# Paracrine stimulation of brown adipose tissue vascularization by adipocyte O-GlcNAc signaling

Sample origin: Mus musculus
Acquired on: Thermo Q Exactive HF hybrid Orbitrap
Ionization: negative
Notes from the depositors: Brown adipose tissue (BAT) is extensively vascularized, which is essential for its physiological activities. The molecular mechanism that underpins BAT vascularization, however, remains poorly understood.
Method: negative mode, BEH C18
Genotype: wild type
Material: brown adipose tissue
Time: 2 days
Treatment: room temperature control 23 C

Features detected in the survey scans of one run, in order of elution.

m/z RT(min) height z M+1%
736.5207 11.48 1.3e4 1 53
311.2954 11.50 3.9e4 1 15
421.3685 11.50 1.2e4 - -
716.5260 11.51 2.7e4 1 46
779.5671 11.51 1.9e4 - -
767.4905 11.51 1.6e4 1 42
247.0222 11.52 1.2e4 - -
143.0350 11.54 2.0e4 - -
560.4359 11.56 1.2e4 - -
878.5956 11.61 2.1e5 1 54
337.3111 11.61 7.5e4 1 25
946.5840 11.61 4.2e4 1 59
609.5594 11.62 2.5e5 1 43
599.5290 11.62 5.4e4 - -
129.0194 11.62 1.9e4 - -
601.5251 11.62 1.8e4 - -
1014.5693 11.62 1.4e4 - -
626.5494 11.63 4.5e4 1 51
600.5324 11.64 2.6e4 - -
684.2749 11.64 1.2e4 - -
926.5165 11.65 5.7e4 - -
858.5309 11.66 1.3e5 1 49
87.8401 11.66 1.9e4 - -
923.5087 11.66 1.6e4 1 48
994.5052 11.66 1.6e4 - -
574.4516 11.67 3.3e4 1 37
848.5026 11.67 1.6e4 1 64
927.5192 11.69 2.7e4 - -
234.0394 11.69 1.6e4 - -
541.3045 11.70 1.4e4 - -
383.3529 11.71 1.7e4 - -
495.3032 11.72 1.5e4 - -
459.3266 11.73 1.9e5 1 30
743.4890 11.73 2.6e4 1 45
143.0349 11.73 1.6e4 - -
770.5168 11.74 1.6e4 - -
618.4787 11.75 1.8e4 1 44
143.0350 11.76 1.7e4 - -
174.9778 11.78 1.3e4 - -
962.5392 11.79 1.9e4 1 53
826.5631 11.81 1.9e5 1 52
894.5513 11.81 4.2e4 1 48
818.5087 11.81 3.0e4 1 29
574.4514 11.84 2.8e4 1 36
254.9885 11.84 1.9e4 - -
421.3687 11.85 1.2e4 - -
776.5480 11.86 2.9e4 1 50
699.4998 11.88 1.6e4 - -
142.9963 11.88 1.3e4 - -
618.4790 11.91 1.7e4 - -
115.9966 11.92 1.5e4 - -
143.0350 11.94 2.1e4 - -
747.5200 11.94 5.4e4 - -
720.4998 11.94 2.1e4 1 53
850.5648 11.95 1.2e5 1 48
918.5509 11.95 2.7e4 1 51
817.5051 11.96 5.4e4 - -
830.4980 11.97 7.3e4 1 53
742.5414 11.97 3.1e4 1 48
898.4863 11.97 2.8e4 1 59
747.5677 11.98 2.1e4 1 48
769.5062 12.03 1.8e5 1 47
582.5107 12.04 4.2e4 1 43
129.0194 12.05 1.8e4 - -
572.4820 12.05 1.5e4 - -
990.5702 12.08 2.9e4 1 54
844.5675 12.08 1.2e4 - -
857.6049 12.09 1.4e4 - -
922.5820 12.11 7.0e4 1 57
836.5381 12.11 1.7e4 - -
855.5994 12.12 2.0e5 1 30
834.5293 12.12 1.2e5 - -
970.5059 12.13 1.3e4 1 54
85.1733 12.14 1.5e4 - -
824.5007 12.14 1.4e4 1 52
835.5328 12.15 5.8e4 - -
902.5174 12.15 4.1e4 - -
903.5208 12.18 2.4e4 - -
885.5536 12.19 1.9e5 1 57
953.5420 12.19 1.7e4 1 53
449.3122 12.21 1.7e5 1 24
876.5796 12.23 1.3e4 - -
826.5631 12.30 2.2e5 1 50
446.3762 12.30 1.7e4 1 22
962.5393 12.30 1.5e4 1 69
738.5101 12.30 2.0e5 1 46
894.5513 12.30 4.3e4 1 45
806.4985 12.30 2.9e4 1 49
924.5015 12.32 1.8e4 1 52
819.5208 12.33 2.0e4 - -
361.1630 12.33 2.0e4 - -
856.5153 12.34 6.5e4 1 48
588.4670 12.36 1.1e4 1 37
302.9851 12.38 1.2e4 - -
888.5540 12.42 2.1e4 1 55
1034.5566 12.42 1.5e4 - -
966.5708 12.43 8.2e4 1 51
861.5541 12.43 5.2e4 1 51
898.5827 12.43 2.8e5 1 50
820.5657 12.43 4.2e4 1 50
143.0350 12.43 1.8e4 - -
830.6316 12.43 1.7e4 - -
770.5611 12.45 1.2e4 - -
207.6504 12.46 2.9e4 - -
847.5863 12.46 1.5e4 1 53
569.3374 12.46 1.5e4 1 36
92.4020 12.47 4.1e4 - -
207.9011 12.47 1.2e4 - -
810.5298 12.48 3.9e4 - -
92.2905 12.49 1.2e5 - -
830.6412 12.49 1.7e4 - -
743.5448 12.50 1.8e5 1 27
161.0457 12.53 8.3e4 - -
302.9853 12.54 1.4e4 - -
130.0874 12.55 8.0e4 - -
200.6425 12.56 1.2e4 - -
870.5520 12.57 1.3e5 1 48
771.5220 12.57 8.4e4 1 56
89.1759 12.57 4.2e4 - -
743.4898 12.57 1.4e4 1 35
89.2873 12.57 1.3e4 - -
714.5105 12.59 2.1e5 1 40
792.5342 12.59 1.3e4 - -
745.5047 12.60 1.9e4 - -
786.5323 12.60 1.4e4 1 54
938.5378 12.61 3.9e4 1 50
811.5331 12.61 1.8e4 - -
782.4988 12.62 2.2e4 1 44
881.5224 12.66 4.2e4 1 52
852.5807 12.70 3.9e4 1 52
830.4989 12.71 1.3e4 1 70
923.5854 12.71 1.3e4 1 51
764.5276 12.72 2.4e5 1 50
379.1559 12.72 2.0e4 - -
900.5018 12.72 1.4e4 1 50
832.5137 12.74 3.7e4 1 51
858.5304 12.74 2.8e4 1 48
819.5210 12.74 2.6e4 1 52
922.5822 12.74 2.5e4 - -
104.9539 12.74 2.1e4 - -
835.5331 12.74 1.5e4 1 29
161.0457 12.76 8.7e4 - -
880.6114 12.76 2.2e4 1 53
834.5296 12.77 3.0e4 - -
393.1716 12.77 1.9e4 1 32
792.5568 12.78 2.6e4 1 48
857.5223 12.78 2.3e4 - -
856.5147 12.79 1.3e4 - -
130.0874 12.80 7.9e4 - -
527.4462 12.80 2.8e4 1 37
157.0119 12.83 1.1e5 - -
180.9731 12.83 8.6e4 - -
828.5791 12.83 6.0e4 1 53
238.9315 12.83 1.7e4 - -
201.0380 12.83 1.5e4 - -
146.9660 12.84 2.4e5 - -
100.9336 12.84 1.7e5 - -
248.9603 12.84 1.5e5 - -
115.9207 12.84 1.3e5 - -
110.9758 12.84 1.1e5 - -
174.0020 12.84 1.1e5 - -
316.9478 12.84 9.2e4 1 5
288.9527 12.84 6.6e4 - -
220.9654 12.84 5.5e4 - -
356.9403 12.84 3.8e4 - -
384.9352 12.84 3.4e4 - -
424.9276 12.84 1.8e4 - -
101.9338 12.84 1.7e4 - -
144.9236 12.84 1.7e4 - -
452.9225 12.84 1.6e4 - -
197.9632 12.84 1.6e4 - -
133.9918 12.84 1.6e4 - -
306.9189 12.84 1.4e4 - -
333.9379 12.84 1.3e4 - -
116.9209 12.84 1.2e4 - -
492.9148 12.84 1.2e4 - -
130.9443 12.85 4.7e4 - -
225.0615 12.85 4.7e4 - -
328.9454 12.85 2.0e4 - -
254.9167 12.86 1.4e5 - -
186.9295 12.86 1.2e5 - -
322.9042 12.86 8.3e4 - -
145.0507 12.86 7.8e4 1 7
216.9093 12.86 6.1e4 - -
260.8730 12.86 4.7e4 - -
117.0194 12.86 4.1e4 - -
390.8917 12.86 3.4e4 - -
343.9947 12.86 3.2e4 - -
238.8912 12.86 3.1e4 - -
98.9559 12.86 3.1e4 - -
328.8606 12.86 3.0e4 - -
195.0510 12.86 3.0e4 - -
181.9377 12.86 2.9e4 - -
271.9068 12.86 2.1e4 - -
260.9578 12.86 2.0e4 - -
270.8905 12.86 1.9e4 - -
396.8480 12.86 1.8e4 - -
244.8878 12.86 1.8e4 - -
339.8944 12.86 1.6e4 - -
362.8967 12.86 1.6e4 - -
